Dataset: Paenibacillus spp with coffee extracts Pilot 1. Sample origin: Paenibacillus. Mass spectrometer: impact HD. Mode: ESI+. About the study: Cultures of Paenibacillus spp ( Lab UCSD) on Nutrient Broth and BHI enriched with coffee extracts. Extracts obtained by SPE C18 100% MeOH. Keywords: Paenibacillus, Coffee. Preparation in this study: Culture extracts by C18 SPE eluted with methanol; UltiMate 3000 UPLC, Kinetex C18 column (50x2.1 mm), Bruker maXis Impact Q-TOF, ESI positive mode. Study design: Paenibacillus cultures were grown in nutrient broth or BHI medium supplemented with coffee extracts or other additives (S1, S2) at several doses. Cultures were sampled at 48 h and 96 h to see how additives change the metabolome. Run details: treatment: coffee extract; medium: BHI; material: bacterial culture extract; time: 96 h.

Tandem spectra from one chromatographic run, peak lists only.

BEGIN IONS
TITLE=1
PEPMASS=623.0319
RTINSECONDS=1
289.927 94
331.942 158
351.949 98
393.962 272
413.969 179
415.966 149
455.982 226
457.979 79
475.988 247
477.985 418
540.003 999
541.005 97
558.015 340
623.031 879
END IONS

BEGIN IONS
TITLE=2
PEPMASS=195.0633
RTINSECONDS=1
70.022 40
70.913 42
72.894 46
83.019 76
109.003 51
110.035 237
114.912 42
123.009 156
132.926 207
138.034 999
139.038 63
150.939 150
154.045 72
195.063 250
END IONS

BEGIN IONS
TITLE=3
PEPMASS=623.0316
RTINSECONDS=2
289.928 89
331.941 141
351.948 117
393.961 242
413.969 161
415.964 159
455.982 224
457.976 71
475.989 261
477.984 396
540.003 999
541.006 100
558.015 321
623.031 886
END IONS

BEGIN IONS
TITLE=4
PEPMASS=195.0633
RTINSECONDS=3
72.894 69
83.019 50
98.022 36
109.003 62
110.035 267
123.009 178
124.079 50
132.926 143
138.035 999
139.037 52
142.924 53
150.939 166
154.043 61
195.063 296
END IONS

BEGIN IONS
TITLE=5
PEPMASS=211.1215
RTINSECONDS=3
70.021 428
72.001 141
86.055 93
98.022 298
114.056 215
127.053 112
132.925 76
138.096 629
150.940 184
153.039 76
154.044 999
155.127 86
183.124 379
211.120 550
END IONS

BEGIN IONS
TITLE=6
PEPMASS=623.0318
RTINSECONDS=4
289.928 79
331.942 153
351.949 106
393.961 260
413.970 170
415.964 153
455.981 226
457.977 77
475.988 248
477.984 446
540.003 999
541.004 115
558.014 341
623.030 862
END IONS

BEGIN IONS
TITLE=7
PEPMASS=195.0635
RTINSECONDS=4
70.021 47
72.893 41
83.019 101
98.021 52
110.035 337
123.009 187
124.078 57
132.926 202
138.035 999
139.038 47
142.923 50
150.939 205
154.045 90
195.063 296
END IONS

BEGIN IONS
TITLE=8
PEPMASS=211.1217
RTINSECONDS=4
70.021 478
86.056 136
98.022 294
110.024 91
114.057 335
132.926 207
138.096 732
150.939 148
153.036 156
154.044 999
155.125 172
166.093 130
183.125 122
211.122 460
END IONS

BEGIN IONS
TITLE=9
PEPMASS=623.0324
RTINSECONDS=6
289.927 93
331.941 145
351.948 92
393.962 257
413.969 155
415.965 154
455.981 242
457.978 72
475.989 266
477.985 416
540.004 999
541.005 98
558.014 334
623.031 860
END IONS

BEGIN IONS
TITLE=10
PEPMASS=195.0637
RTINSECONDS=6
70.914 46
72.893 67
83.019 53
109.006 42
110.035 314
123.009 202
124.079 47
132.926 187
138.034 999
139.038 55
142.923 39
150.940 194
154.043 85
195.064 269
END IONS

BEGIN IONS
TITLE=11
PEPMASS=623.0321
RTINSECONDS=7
289.928 80
331.942 140
351.949 100
393.962 271
413.969 157
415.965 160
455.981 199
457.978 68
475.988 241
477.984 381
540.003 999
541.007 101
558.014 324
623.032 808
END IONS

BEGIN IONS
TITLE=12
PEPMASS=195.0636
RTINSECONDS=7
70.022 51
72.893 41
83.019 91
98.022 35
109.003 36
110.035 251
123.009 174
132.926 168
138.035 999
139.038 49
142.922 31
150.939 148
154.044 82
195.063 264
END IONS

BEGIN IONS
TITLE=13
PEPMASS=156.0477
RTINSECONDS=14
72.893 74
81.004 148
82.012 322
83.019 444
90.908 42
93.006 522
94.008 36
95.022 104
98.937 23
110.035 999
111.021 47
111.039 44
127.054 23
132.927 24
END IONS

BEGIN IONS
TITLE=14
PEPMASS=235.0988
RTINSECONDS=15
70.021 52
81.003 35
82.011 101
83.019 77
93.005 65
110.035 999
111.038 39
121.005 37
154.044 59
162.074 133
166.033 41
207.101 56
217.086 68
235.098 347
END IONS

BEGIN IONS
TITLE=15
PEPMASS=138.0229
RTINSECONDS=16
77.993 84
79.000 97
81.999 94
91.984 127
92.011 489
93.017 163
94.001 177
94.026 612
96.006 86
109.999 646
110.024 204
119.001 999
125.014 109
138.023 925
END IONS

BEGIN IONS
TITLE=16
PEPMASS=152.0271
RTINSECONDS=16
60.966 20
79.982 65
81.998 42
92.970 57
106.998 80
108.006 12
109.015 36
109.999 484
111.002 19
128.012 76
134.014 69
134.998 999
136.001 51
152.027 260
END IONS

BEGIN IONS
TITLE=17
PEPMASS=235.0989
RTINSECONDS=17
70.021 54
81.003 41
82.011 94
83.019 72
93.005 67
110.035 999
111.038 38
121.006 39
154.045 51
162.074 130
166.033 36
207.101 47
217.086 65
235.099 310
END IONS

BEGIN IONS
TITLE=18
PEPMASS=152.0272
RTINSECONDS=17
60.964 13
62.962 10
64.969 13
79.982 49
81.999 39
92.969 46
106.999 92
109.014 45
109.999 490
128.013 119
134.014 68
134.998 999
136.000 65
152.027 263
END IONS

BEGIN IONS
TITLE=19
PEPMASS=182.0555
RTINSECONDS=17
64.994 26
76.996 45
91.015 999
92.018 50
95.010 361
103.017 39
107.013 171
109.028 28
118.031 50
119.015 438
120.017 38
123.010 359
136.044 406
147.014 33
END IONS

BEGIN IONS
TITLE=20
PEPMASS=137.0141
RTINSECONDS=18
64.968 19
81.998 78
91.015 121
91.985 179
92.968 19
93.006 25
93.018 28
94.001 144
107.013 79
109.999 460
119.001 999
119.985 35
120.004 59
137.014 577
END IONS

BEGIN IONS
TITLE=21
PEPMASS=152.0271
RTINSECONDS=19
79.983 37
81.998 37
92.969 45
106.028 28
106.999 95
109.015 81
109.999 545
111.001 36
128.012 99
133.019 25
134.014 79
134.998 999
136.001 43
152.027 248
END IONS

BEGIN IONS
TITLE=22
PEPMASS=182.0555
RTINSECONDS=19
64.994 36
76.996 43
91.015 999
92.018 58
95.010 420
107.012 184
109.029 30
118.030 59
119.014 563
123.010 360
124.013 28
136.044 464
137.047 33
147.014 44
END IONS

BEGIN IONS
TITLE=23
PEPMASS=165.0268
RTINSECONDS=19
76.995 138
91.016 193
94.000 161
95.011 356
103.018 135
119.000 131
120.048 172
121.015 168
123.033 231
124.018 379
136.009 159
146.037 143
149.015 999
151.034 806
END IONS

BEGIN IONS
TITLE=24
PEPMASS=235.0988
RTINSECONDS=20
70.021 61
81.003 41
82.011 96
83.019 72
93.006 77
110.035 999
111.038 39
121.005 37
154.044 52
162.074 138
166.033 34
207.101 55
217.086 64
235.099 332
END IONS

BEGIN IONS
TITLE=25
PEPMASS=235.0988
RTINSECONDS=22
70.021 43
82.011 74
83.019 54
93.005 77
110.035 999
111.039 35
121.005 39
149.041 36
154.044 46
162.074 132
166.033 37
207.101 56
217.087 60
235.098 342
END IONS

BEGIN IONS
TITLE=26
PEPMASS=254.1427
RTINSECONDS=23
70.021 37
98.022 118
98.937 16
110.035 16
122.063 34
125.037 230
154.044 28
166.107 15
167.090 331
168.094 22
194.104 49
195.088 999
196.091 81
254.143 62
END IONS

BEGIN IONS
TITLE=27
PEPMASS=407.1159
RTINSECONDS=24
98.937 999
116.951 410
134.964 212
152.978 78
155.052 125
192.041 54
201.047 65
229.029 73
247.042 99
253.031 271
260.080 73
271.043 661
289.055 555
290.056 52
END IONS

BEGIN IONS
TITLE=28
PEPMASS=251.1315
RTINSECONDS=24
82.011 63
83.019 61
86.056 60
93.006 77
98.022 84
98.937 54
110.035 999
125.037 199
166.033 64
167.090 269
178.108 325
195.088 755
223.134 63
251.131 162
END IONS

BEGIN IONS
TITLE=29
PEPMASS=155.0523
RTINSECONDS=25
70.021 999
71.025 39
72.893 76
80.007 27
82.024 519
83.030 61
84.999 239
98.021 120
99.054 177
110.024 60
114.006 48
127.053 428
153.037 31
155.052 725
END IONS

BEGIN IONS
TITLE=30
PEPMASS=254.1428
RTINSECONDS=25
70.021 38
98.022 137
110.035 56
122.062 27
125.037 243
154.044 28
167.090 334
168.093 25
169.105 33
194.104 51
195.089 999
196.092 84
197.103 39
254.142 65
END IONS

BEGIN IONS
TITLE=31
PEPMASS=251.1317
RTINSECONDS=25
82.011 69
83.019 62
93.006 73
95.022 53
98.021 45
110.035 999
120.046 88
125.037 105
166.034 70
167.090 131
178.108 299
195.089 415
223.134 59
251.131 142
END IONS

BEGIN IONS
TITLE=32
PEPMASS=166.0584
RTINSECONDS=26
76.996 57
79.012 50
91.015 108
93.031 78
95.010 26
102.009 23
103.017 967
104.021 68
105.008 21
107.013 17
118.031 25
119.038 28
120.046 999
121.050 77
END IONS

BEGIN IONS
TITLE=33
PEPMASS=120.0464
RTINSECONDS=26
64.993 26
76.996 371
78.002 49
91.014 449
92.018 99
93.019 43
95.011 156
102.008 77
103.017 999
104.021 110
105.008 132
106.010 28
118.030 102
120.047 143
END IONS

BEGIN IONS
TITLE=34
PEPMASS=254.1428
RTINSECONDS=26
70.021 34
98.022 116
110.035 49
111.038 29
122.062 31
125.037 232
154.044 33
167.090 312
169.106 43
194.105 41
195.089 999
196.092 75
197.103 44
254.143 67
END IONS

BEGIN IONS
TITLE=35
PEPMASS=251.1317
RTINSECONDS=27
82.011 60
83.019 60
86.056 48
93.006 67
98.022 52
110.035 999
120.046 244
125.037 110
166.033 77
167.090 155
178.107 299
195.088 478
223.133 55
251.131 131
END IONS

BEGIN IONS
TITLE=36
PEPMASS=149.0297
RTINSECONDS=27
76.996 311
78.003 100
79.013 189
91.014 194
93.033 149
95.011 134
102.010 141
103.017 999
104.019 52
105.009 57
108.009 77
120.009 71
120.045 67
122.025 65
END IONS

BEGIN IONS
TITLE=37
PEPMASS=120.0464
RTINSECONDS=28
64.994 78
76.997 351
91.014 373
92.020 94
93.018 27
95.011 133
96.014 66
102.009 109
103.017 999
104.020 132
105.007 130
117.022 45
118.030 116
120.045 146
END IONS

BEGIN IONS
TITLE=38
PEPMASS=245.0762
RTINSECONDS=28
70.021 28
84.004 15
98.022 11
103.016 16
120.046 127
121.050 13
125.037 366
126.041 21
153.037 12
153.073 68
166.060 11
181.071 999
182.074 55
183.075 11
END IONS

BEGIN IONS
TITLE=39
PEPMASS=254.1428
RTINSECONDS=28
70.021 38
98.022 153
110.035 57
122.062 39
125.037 236
152.077 29
154.044 35
167.090 339
169.106 47
194.103 41
195.088 999
196.092 70
197.103 52
254.143 64
END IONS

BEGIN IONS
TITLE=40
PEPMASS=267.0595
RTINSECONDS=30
98.937 165
100.038 122
103.017 85
107.013 36
116.951 63
120.047 999
121.050 76
134.964 34
149.030 18
166.059 170
167.062 21
176.029 29
203.057 20
267.059 34
END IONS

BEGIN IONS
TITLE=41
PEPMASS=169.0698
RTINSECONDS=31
70.021 999
72.001 258
96.043 277
98.022 384
103.016 158
104.020 410
107.023 53
119.026 107
120.047 149
121.049 275
124.042 51
141.072 136
167.054 69
169.070 388
END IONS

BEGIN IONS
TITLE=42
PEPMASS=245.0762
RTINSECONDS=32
70.022 92
98.022 50
98.937 42
120.046 166
125.038 359
126.041 41
153.038 59
153.073 100
154.045 157
169.069 40
172.085 44
181.071 999
182.073 59
183.090 45
END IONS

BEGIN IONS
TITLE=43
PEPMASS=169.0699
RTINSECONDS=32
70.021 999
72.001 206
92.019 50
96.041 174
98.021 330
104.020 86
107.023 152
108.032 97
119.027 145
121.047 132
124.043 61
152.042 65
167.052 80
169.070 266
END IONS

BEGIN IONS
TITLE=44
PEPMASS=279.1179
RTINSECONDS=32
70.021 87
91.015 249
98.937 280
116.035 259
116.951 118
119.014 256
120.045 53
132.033 37
134.964 61
136.044 999
137.048 54
147.013 27
176.983 29
191.061 30
END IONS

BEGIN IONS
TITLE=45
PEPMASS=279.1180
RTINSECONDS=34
70.021 112
91.015 288
98.937 305
116.035 249
116.952 140
117.036 36
118.031 69
119.015 265
120.047 63
132.032 25
134.965 66
136.042 999
137.046 75
191.061 30
END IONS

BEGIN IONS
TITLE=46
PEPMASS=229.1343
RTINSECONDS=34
70.021 999
84.040 101
86.057 54
98.022 52
98.939 62
103.017 69
107.012 55
125.038 266
153.071 86
169.071 136
181.070 245
END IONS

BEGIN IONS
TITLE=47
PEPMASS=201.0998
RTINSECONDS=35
71.908 31
84.998 28
86.056 127
98.937 999
99.940 54
112.999 18
114.054 23
116.951 420
117.955 24
118.983 34
128.072 27
134.964 157
152.979 43
153.073 25
END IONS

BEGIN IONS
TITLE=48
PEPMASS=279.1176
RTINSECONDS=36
70.021 62
91.015 306
98.937 638
116.035 226
116.951 257
119.014 293
120.046 96
134.965 163
136.043 999
137.046 79
152.979 45
176.980 61
194.995 48
233.110 45
END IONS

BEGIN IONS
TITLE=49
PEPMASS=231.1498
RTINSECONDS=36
69.025 151
70.021 114
72.037 51
84.039 35
86.056 999
87.059 33
98.938 34
107.013 36
110.035 37
118.051 24
132.926 26
136.043 26
150.940 31
181.073 44
END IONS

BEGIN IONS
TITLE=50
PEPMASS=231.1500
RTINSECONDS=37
69.025 160
70.021 147
71.024 19
72.038 53
86.056 999
87.060 45
107.013 49
110.034 36
120.044 21
125.036 24
132.926 25
136.042 35
150.938 26
181.072 36
END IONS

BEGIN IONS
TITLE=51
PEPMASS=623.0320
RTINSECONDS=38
289.928 70
331.942 139
351.948 77
393.962 236
413.969 161
415.965 142
455.982 207
457.980 71
475.988 226
477.985 397
540.004 999
541.007 90
558.015 317
623.032 896
END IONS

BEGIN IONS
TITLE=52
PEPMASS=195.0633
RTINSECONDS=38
70.021 57
72.894 37
83.020 66
109.002 30
110.036 254
111.948 36
123.009 161
132.925 179
138.035 999
139.038 62
142.924 51
150.939 165
154.044 83
195.063 219
END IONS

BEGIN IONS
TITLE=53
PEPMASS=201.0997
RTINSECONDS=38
69.983 16
71.908 35
86.057 76
98.937 999
99.940 20
110.035 21
116.951 422
117.953 23
128.073 27
134.964 196
152.979 62
153.074 33
176.952 19
184.049 21
END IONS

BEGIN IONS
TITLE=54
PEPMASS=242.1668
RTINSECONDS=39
84.039 365
84.998 160
86.056 253
98.937 436
112.041 327
112.998 291
113.072 624
114.006 150
116.951 211
141.071 999
152.114 436
170.077 160
197.141 484
225.138 730
END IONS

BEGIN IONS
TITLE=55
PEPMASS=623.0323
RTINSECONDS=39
289.928 74
331.941 134
351.948 95
393.962 251
413.969 148
415.965 134
455.982 206
457.978 69
475.989 246
477.985 400
540.004 999
541.005 103
558.014 327
623.032 932
END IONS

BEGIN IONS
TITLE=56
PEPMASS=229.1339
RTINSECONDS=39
69.025 62
70.021 863
84.039 60
84.999 330
86.056 434
96.042 160
112.999 117
113.072 699
114.073 109
124.041 63
141.070 999
142.073 179
169.071 187
211.088 81
END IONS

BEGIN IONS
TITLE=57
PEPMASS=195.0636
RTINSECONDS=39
70.022 56
72.894 53
83.019 67
98.021 41
109.003 52
110.035 234
123.009 143
132.926 186
138.035 999
139.038 80
142.923 53
150.939 179
154.044 75
195.063 309
END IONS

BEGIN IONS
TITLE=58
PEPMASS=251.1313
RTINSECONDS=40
82.011 139
83.019 98
86.057 55
93.006 103
95.021 55
98.936 66
110.035 999
120.047 134
130.968 113
166.033 65
178.108 341
223.135 60
234.103 72
251.130 148
END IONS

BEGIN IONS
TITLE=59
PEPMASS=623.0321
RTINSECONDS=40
289.928 84
331.941 138
351.950 99
393.962 252
413.968 172
415.965 136
455.981 229
457.977 62
475.989 237
477.985 416
540.003 999
541.006 78
558.015 329
623.031 899
END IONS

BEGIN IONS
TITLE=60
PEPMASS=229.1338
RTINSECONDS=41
69.026 55
70.021 679
84.039 49
84.999 278
86.056 591
96.043 97
112.999 89
113.072 737
125.038 67
141.071 999
142.073 50
169.068 221
181.072 78
211.085 84
END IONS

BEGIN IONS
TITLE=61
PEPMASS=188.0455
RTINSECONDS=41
91.014 225
115.019 461
116.025 86
117.023 217
118.030 999
119.034 63
142.034 269
143.042 781
144.049 241
145.053 26
146.030 250
147.033 31
155.032 29
170.033 101
END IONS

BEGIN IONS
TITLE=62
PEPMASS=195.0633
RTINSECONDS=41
70.021 47
70.913 50
72.893 75
83.019 102
98.021 75
109.003 59
110.035 225
123.009 226
132.926 250
138.035 999
139.038 73
150.939 227
154.045 149
195.064 291
END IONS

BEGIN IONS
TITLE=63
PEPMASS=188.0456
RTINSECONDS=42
91.015 323
115.019 539
116.025 109
117.023 252
118.030 999
119.034 71
127.021 25
128.017 25
142.034 291
143.042 796
144.049 230
146.029 230
155.031 33
170.033 83
END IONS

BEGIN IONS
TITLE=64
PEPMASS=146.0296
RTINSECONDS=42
64.994 35
88.999 89
90.006 135
91.014 999
92.017 41
103.017 37
115.019 193
116.026 71
117.023 699
118.030 487
119.033 51
142.037 65
143.042 365
144.049 202
END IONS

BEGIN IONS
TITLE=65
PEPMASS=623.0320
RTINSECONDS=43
289.927 62
331.940 126
351.949 89
393.963 253
413.970 158
415.964 129
455.980 223
457.978 63
475.988 248
477.984 377
540.003 999
541.005 96
558.015 310
623.032 907
END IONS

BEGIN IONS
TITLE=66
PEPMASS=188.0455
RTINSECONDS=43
91.015 292
115.019 525
116.024 93
117.023 256
118.030 999
119.034 64
127.022 26
128.017 29
142.034 281
143.042 757
144.049 201
146.029 180
155.032 27
170.032 72
END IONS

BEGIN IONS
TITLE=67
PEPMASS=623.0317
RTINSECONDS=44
289.927 71
331.942 123
351.948 95
393.962 251
413.969 161
415.964 132
455.981 200
457.976 69
475.989 234
477.984 372
540.003 999
541.005 98
558.014 317
623.032 924
END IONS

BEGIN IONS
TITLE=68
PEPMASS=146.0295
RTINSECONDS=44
88.999 114
90.007 46
91.015 999
92.018 68
96.966 40
103.015 91
115.019 207
116.022 97
117.022 895
118.029 466
119.033 43
128.017 70
143.042 373
144.049 320
END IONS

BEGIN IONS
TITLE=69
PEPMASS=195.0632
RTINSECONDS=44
70.914 38
72.894 68
83.018 51
98.022 76
110.035 245
123.010 125
124.078 35
132.926 206
138.035 999
139.038 56
142.922 57
150.939 194
154.044 77
195.063 293
END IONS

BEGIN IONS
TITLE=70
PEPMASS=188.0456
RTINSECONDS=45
91.015 289
115.019 511
116.025 104
117.023 197
118.030 999
119.034 78
127.021 26
128.018 25
142.034 271
143.042 774
144.049 210
146.030 195
155.031 24
170.033 71
END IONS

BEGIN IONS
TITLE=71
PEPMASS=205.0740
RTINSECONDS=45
91.015 102
115.019 249
117.023 167
118.030 999
119.034 50
130.032 178
132.048 269
142.034 222
143.042 452
144.050 343
146.030 656
159.063 115
170.033 147
188.045 74
END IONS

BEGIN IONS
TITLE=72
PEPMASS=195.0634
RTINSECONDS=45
70.021 62
72.893 43
83.021 61
98.021 254
109.004 33
110.035 258
123.008 146
132.925 166
138.035 999
139.038 60
142.923 48
150.940 149
154.044 80
195.064 222
END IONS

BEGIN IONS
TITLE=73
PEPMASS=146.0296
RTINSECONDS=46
64.993 55
88.997 52
90.008 47
91.015 999
92.017 74
115.019 209
116.025 64
117.022 699
117.976 38
118.030 667
128.021 51
143.042 318
144.048 124
146.030 38
END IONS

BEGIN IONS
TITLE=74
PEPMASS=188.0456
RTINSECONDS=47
91.014 295
115.019 527
116.025 89
117.023 263
118.030 999
119.034 70
128.017 35
141.026 26
142.034 290
143.042 782
144.049 226
146.030 213
155.032 33
170.032 81
END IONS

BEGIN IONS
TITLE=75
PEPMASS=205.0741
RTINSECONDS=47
91.015 102
115.019 248
117.024 167
118.030 999
119.034 59
130.032 178
132.048 277
142.034 212
143.042 476
144.050 342
146.030 661
159.063 110
170.033 145
188.046 73
END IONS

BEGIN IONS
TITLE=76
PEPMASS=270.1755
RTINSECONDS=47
86.055 42
98.022 253
98.938 56
113.072 49
138.096 136
141.071 127
166.095 153
182.140 31
183.124 776
184.127 53
211.121 999
212.124 104
253.148 50
270.175 122
END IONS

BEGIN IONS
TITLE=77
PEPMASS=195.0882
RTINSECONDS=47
70.021 266
72.893 46
83.019 67
98.022 867
109.004 49
110.035 296
123.009 130
132.926 161
138.035 999
139.038 52
142.923 67
150.939 219
154.043 86
195.089 322
END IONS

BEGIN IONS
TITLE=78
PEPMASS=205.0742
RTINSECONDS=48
91.015 115
115.019 256
117.023 181
118.030 999
119.034 48
130.033 174
132.048 243
142.034 210
143.042 447
144.050 330
146.030 628
159.063 94
170.033 131
188.045 62
END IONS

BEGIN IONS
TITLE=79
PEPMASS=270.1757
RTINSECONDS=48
86.056 55
98.022 280
98.938 34
110.024 64
113.072 72
138.096 136
141.071 146
166.095 153
183.124 832
184.127 79
211.121 999
212.124 63
253.146 42
270.175 117
END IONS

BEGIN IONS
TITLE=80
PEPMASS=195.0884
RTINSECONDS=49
70.021 177
72.894 65
83.020 58
98.022 504
109.004 45
110.035 236
123.009 162
132.926 146
138.035 999
139.038 57
142.924 59
150.939 128
154.045 105
195.089 190
END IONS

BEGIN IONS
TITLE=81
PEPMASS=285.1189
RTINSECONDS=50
82.011 82
83.019 81
93.005 55
98.937 40
110.035 999
111.038 38
120.046 381
130.032 43
166.033 73
212.095 391
213.099 47
257.121 88
268.090 68
285.118 194
END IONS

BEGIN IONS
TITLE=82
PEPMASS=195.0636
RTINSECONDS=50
70.021 116
72.893 44
83.019 74
98.022 380
109.004 27
110.035 278
123.009 160
124.078 33
132.926 151
138.035 999
139.037 44
150.939 100
154.043 74
195.063 251
END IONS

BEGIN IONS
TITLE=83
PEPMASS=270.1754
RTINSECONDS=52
86.057 70
98.022 286
98.937 75
110.023 62
113.072 73
138.096 130
141.071 135
166.096 130
183.124 805
184.127 44
211.121 999
212.125 72
253.148 53
270.175 118
END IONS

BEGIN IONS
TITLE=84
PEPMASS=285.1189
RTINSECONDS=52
82.011 74
83.020 81
93.006 67
95.021 53
98.938 94
110.035 999
120.046 512
130.032 56
166.033 72
212.095 392
213.100 53
257.122 76
268.089 64
285.118 184
END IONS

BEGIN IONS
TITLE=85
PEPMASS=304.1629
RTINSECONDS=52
91.015 89
98.022 226
120.046 200
130.032 64
172.084 114
175.060 138
200.083 323
217.112 751
218.113 57
244.123 36
245.109 999
246.113 87
287.135 76
304.163 122
END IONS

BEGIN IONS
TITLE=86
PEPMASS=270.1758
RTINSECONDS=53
86.055 40
98.021 313
98.937 61
110.024 75
113.073 106
138.097 141
141.071 188
166.096 128
183.123 796
184.128 77
211.122 999
212.126 78
253.148 46
270.175 121
END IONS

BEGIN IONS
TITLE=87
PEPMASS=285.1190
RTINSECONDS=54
70.021 128
82.010 85
83.019 90
93.007 75
95.022 65
98.936 85
110.035 999
120.046 440
127.053 64
166.032 72
197.068 91
212.095 358
257.121 87
285.118 138
END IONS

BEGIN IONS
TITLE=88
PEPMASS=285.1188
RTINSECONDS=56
70.021 115
82.010 79
93.006 56
98.937 73
103.016 54
110.035 999
120.046 312
130.031 59
166.033 117
212.096 352
229.133 68
257.120 101
268.092 53
285.117 139
END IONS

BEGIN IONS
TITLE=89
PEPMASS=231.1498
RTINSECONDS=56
70.021 151
72.037 999
86.056 320
93.006 48
98.937 74
116.035 231
125.037 49
130.033 63
132.927 61
142.078 50
148.943 60
150.938 55
169.072 80
181.071 113
END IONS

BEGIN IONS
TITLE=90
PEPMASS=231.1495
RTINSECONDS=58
70.020 103
72.037 999
84.039 65
86.056 382
98.937 82
103.018 56
116.038 84
120.048 100
125.036 68
132.071 101
132.927 109
169.070 61
171.084 75
181.073 86
END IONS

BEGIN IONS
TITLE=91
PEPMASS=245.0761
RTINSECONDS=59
84.003 49
86.019 107
98.023 47
98.937 54
120.047 92
123.022 37
125.037 37
141.035 570
142.039 49
154.045 104
169.069 93
181.072 72
197.068 999
198.071 101
END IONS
